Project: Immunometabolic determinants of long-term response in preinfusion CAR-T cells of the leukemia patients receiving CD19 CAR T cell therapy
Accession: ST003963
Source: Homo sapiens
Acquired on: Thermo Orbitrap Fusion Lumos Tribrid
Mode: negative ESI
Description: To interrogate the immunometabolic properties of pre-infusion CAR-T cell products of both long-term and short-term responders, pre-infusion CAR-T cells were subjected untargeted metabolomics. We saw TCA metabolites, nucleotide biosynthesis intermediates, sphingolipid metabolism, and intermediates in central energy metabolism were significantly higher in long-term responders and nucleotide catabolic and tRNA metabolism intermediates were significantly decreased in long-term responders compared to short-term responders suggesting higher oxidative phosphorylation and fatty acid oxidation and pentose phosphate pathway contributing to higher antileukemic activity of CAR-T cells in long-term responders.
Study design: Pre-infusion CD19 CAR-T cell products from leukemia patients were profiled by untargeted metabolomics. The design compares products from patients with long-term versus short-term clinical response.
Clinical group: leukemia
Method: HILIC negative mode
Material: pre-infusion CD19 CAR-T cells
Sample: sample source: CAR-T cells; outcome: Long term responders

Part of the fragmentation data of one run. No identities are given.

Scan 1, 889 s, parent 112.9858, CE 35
- 68.9954|100
- 112.9852|3

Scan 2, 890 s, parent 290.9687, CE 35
- 59.0134|9
- 61.9880|100
- 79.9570|7
- 142.9436|5
- 214.9132|3
- 232.9241|4

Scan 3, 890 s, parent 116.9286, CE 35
- 59.0135|6
- 73.0292|4
- 75.0084|2
- 99.9254|100
- 116.9281|78

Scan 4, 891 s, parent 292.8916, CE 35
- 61.9880|3
- 71.0135|4
- 96.9598|4
- 136.0889|5
- 177.0918|3
- 192.1151|8
- 193.1593|9
- 205.1228|4
- 214.9135|46
- 220.1461|34
- 221.1540|69
- 232.9242|57
- 236.1049|44
- 249.1856|3
- 274.8801|100
- 292.8908|15

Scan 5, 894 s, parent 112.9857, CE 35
- 68.9955|100
- 112.9854|3

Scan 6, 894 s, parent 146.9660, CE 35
- 61.9880|100
- 76.9698|3

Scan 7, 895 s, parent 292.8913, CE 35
- 61.9880|4
- 71.0135|4
- 96.9597|5
- 136.0889|4
- 177.0916|4
- 192.1152|7
- 193.1595|8
- 205.1227|4
- 214.9134|44
- 220.1461|36
- 221.1540|70
- 232.9241|59
- 236.1048|46
- 249.1851|3
- 274.8800|100
- 292.8907|16

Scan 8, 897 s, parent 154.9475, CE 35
- 59.0135|100
- 154.9470|4

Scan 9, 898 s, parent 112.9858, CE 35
- 68.9955|100
- 112.9853|3

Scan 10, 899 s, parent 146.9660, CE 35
- 61.9881|100
- 76.9698|3

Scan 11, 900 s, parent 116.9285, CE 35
- 59.0135|5
- 73.0292|3
- 75.0084|2
- 99.9254|100
- 116.9281|83

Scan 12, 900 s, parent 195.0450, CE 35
- 53.6126|29
- 56.6227|26
- 58.7740|29
- 76.0302|27
- 80.8156|31
- 81.9522|27
- 86.6433|28
- 103.2225|28
- 110.3640|29
- 178.2953|100

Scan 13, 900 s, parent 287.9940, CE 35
- 68.7500|26
- 79.4629|27
- 89.2335|27
- 91.1152|24
- 93.2888|27
- 97.1467|29
- 119.5118|26
- 133.8242|31
- 155.3115|26
- 167.9416|34
- 178.2861|45
- 178.2957|100
- 243.3545|31
- 264.6699|31

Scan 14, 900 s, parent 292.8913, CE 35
- 64.0702|92
- 78.0307|90
- 142.1539|89
- 179.7857|100
